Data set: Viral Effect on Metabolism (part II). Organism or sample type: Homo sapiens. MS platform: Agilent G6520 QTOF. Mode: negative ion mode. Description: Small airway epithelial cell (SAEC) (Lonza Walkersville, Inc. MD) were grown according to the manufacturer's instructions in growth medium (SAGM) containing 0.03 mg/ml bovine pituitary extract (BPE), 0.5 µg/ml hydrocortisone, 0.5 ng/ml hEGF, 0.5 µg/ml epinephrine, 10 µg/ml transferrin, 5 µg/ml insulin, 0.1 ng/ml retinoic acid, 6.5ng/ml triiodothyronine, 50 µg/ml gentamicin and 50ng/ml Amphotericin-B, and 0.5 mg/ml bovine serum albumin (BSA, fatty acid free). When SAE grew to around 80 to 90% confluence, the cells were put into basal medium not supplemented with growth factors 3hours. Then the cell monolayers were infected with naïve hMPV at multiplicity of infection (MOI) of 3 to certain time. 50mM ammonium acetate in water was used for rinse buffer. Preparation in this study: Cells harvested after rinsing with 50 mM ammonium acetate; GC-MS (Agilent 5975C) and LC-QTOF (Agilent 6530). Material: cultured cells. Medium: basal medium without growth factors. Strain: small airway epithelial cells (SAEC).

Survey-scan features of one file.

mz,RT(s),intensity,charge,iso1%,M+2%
489.286,1605,1.8e3,-,-,-
390.253,1606,6.6e3,-,-,-
459.310,1606,4.0e3,-,-,-
315.253,1606,3.6e3,1,21,-
230.988,1606,3.0e3,-,-,-
592.332,1606,2.1e3,-,-,-
624.404,1606,1.8e3,-,-,-
418.253,1606,1.8e3,-,-,-
275.220,1607,1.5e4,1,19,-
609.350,1607,3.9e3,1,46,-
304.170,1607,2.0e3,-,-,-
755.457,1607,1.8e3,1,53,-
449.290,1608,5.1e3,-,-,-
416.269,1608,4.8e3,-,-,-
391.250,1608,2.3e3,-,-,-
174.059,1609,3.3e3,-,-,-
450.313,1609,3.1e3,-,-,-
365.230,1609,2.7e3,-,-,-
475.301,1609,2.1e3,-,-,-
280.983,1610,7.0e3,1,8,-
253.021,1610,6.6e3,-,-,-
285.047,1610,6.2e3,-,-,-
435.285,1610,4.8e3,-,-,-
476.335,1610,4.5e3,-,-,-
591.335,1610,3.9e3,-,-,-
344.991,1610,2.9e3,-,-,-
318.262,1610,2.8e3,-,-,-
583.342,1610,2.6e3,-,-,-
565.323,1610,2.0e3,-,-,-
192.069,1610,1.9e3,-,-,-
419.272,1610,1.8e3,-,-,-
477.330,1610,1.7e3,-,-,-
433.295,1611,3.1e4,1,28,-
407.280,1611,2.0e4,1,29,-
581.368,1611,9.2e3,1,37,-
271.029,1611,2.4e3,-,-,-
330.983,1612,7.9e3,-,-,-
447.274,1612,4.7e3,-,-,-
235.181,1613,7.0e3,-,-,-
380.975,1613,5.0e3,-,-,-
394.975,1613,4.7e3,-,-,-
607.383,1613,4.4e3,1,42,-
473.283,1613,3.0e3,1,45,-
417.270,1613,1.7e3,-,-,-
444.971,1614,3.4e3,-,-,-
599.378,1614,3.0e3,-,-,-
430.972,1614,2.7e3,-,-,-
312.986,1614,2.5e3,-,-,-
364.238,1614,2.3e3,-,-,-
196.995,1614,2.2e3,-,-,-
236.175,1614,2.0e3,-,-,-
409.279,1614,1.7e3,-,-,-
461.295,1615,4.0e3,1,37,-
544.965,1615,2.4e3,-,-,-
594.963,1616,2.5e3,-,-,-
494.966,1616,2.5e3,-,-,-
480.969,1616,2.2e3,-,-,-
530.965,1616,1.9e3,-,-,-
281.249,1617,7.2e3,1,23,-
644.959,1617,2.7e3,-,-,-
487.283,1617,2.0e3,-,-,-
249.974,1617,2.0e3,-,-,-
414.253,1618,2.0e3,-,-,-
347.212,1619,2.0e3,-,-,-
265.148,1620,2.0e4,1,16,8
463.294,1620,3.1e3,1,44,35
432.265,1620,2.5e3,-,-,-
271.032,1621,2.1e3,-,-,-
487.285,1621,2.0e3,1,47,-
202.054,1621,1.9e3,-,-,-
297.153,1623,2.7e3,-,-,-
248.973,1624,7.5e4,1,3,-
583.338,1633,2.0e3,-,-,-
230.987,1640,2.1e3,-,-,-
274.053,1654,2.0e3,-,-,-
210.926,1655,1.8e3,-,-,-
263.040,1656,1.7e3,-,-,-
205.054,1660,1.8e3,-,-,-
156.949,1661,2.3e3,-,-,-
230.990,1662,2.1e3,-,-,-
233.924,1667,1.9e3,-,-,-
327.015,1670,1.9e3,-,-,-
194.906,1673,2.0e3,-,-,-
275.105,1678,2.0e3,-,-,-
171.138,1687,2.1e3,-,-,-
253.070,1695,2.0e3,-,-,-
210.929,1697,1.8e3,-,-,-
230.989,1699,2.6e3,-,-,-
210.926,1705,1.9e3,-,-,-
174.058,1711,2.1e3,-,-,-
288.910,1713,1.7e3,-,-,-
210.927,1721,1.8e3,-,-,-
337.235,1723,1.8e3,-,-,-
209.069,1729,2.8e3,-,-,-
336.898,1733,1.9e3,1,33,-
194.936,1744,1.9e3,-,-,-
230.991,1746,1.9e3,-,-,-
253.071,1751,1.9e3,-,-,-
263.039,1752,1.7e3,-,-,-
210.927,1764,1.8e3,-,-,-
249.026,1771,5.1e3,-,-,-
180.993,1777,1.9e3,-,-,-
330.983,1784,3.3e3,-,-,-
1176.236,1788,1.1e4,1,36,8
983.992,1788,1.1e4,1,16,-
253.216,1788,4.4e3,-,-,-
1034.992,1788,2.9e3,-,-,-
957.969,1788,2.8e3,-,-,-
997.014,1788,2.2e3,-,-,-
956.972,1788,1.9e3,-,-,-
269.246,1788,1.8e3,-,-,-
210.928,1796,1.8e3,-,-,-
330.982,1804,3.2e3,-,-,-
258.921,1814,2.2e3,-,-,-
263.042,1815,1.9e3,-,-,-
210.927,1832,1.8e3,-,-,-
271.083,1835,2.1e3,-,-,-
215.036,1837,1.8e3,-,-,-
274.054,1841,1.8e3,-,-,-
444.972,1841,1.8e3,-,-,-
292.891,1844,1.9e3,-,-,-
253.071,1850,1.9e3,-,-,-
174.957,1850,1.8e3,-,-,-
263.041,1850,1.8e3,-,-,-
380.976,1856,1.9e3,-,-,-
225.079,1864,1.9e3,-,-,-
225.080,1889,1.8e3,-,-,-
253.072,1896,2.1e3,-,-,-
263.041,1901,1.9e3,-,-,-
230.991,1917,2.4e3,-,-,-
253.072,1923,2.0e3,-,-,-
247.050,1927,7.4e3,-,-,-
205.054,1930,1.8e3,-,-,-
263.042,1932,2.0e3,-,-,-
263.044,1938,1.9e3,-,-,-
180.992,1968,2.3e3,-,-,-
263.039,1971,1.8e3,-,-,-
271.083,1978,2.1e3,-,-,-
230.990,1982,2.8e3,-,-,-
1176.233,1991,9.5e3,1,36,7
957.969,1991,3.1e3,-,-,-
956.973,1991,1.9e3,-,-,-
983.253,1991,1.9e3,-,-,-
274.055,2034,1.8e3,-,-,-
982.992,2035,7.6e4,1,19,3
1033.988,2035,2.0e4,1,22,-
1040.038,2035,1.9e4,1,29,6
1176.235,2035,1.7e4,1,37,8
996.011,2035,1.4e4,1,21,-
955.972,2035,1.2e4,1,21,41
940.002,2035,6.9e3,1,19,-
253.217,2035,4.9e3,1,16,-
311.169,2035,2.5e3,-,-,-
137.027,2035,2.0e3,-,-,-
882.995,2035,2.0e3,-,-,-
1174.219,2035,2.0e3,-,-,-
230.989,2053,2.8e3,-,-,-
180.990,2064,2.2e3,-,-,-
263.044,2088,1.9e3,-,-,-
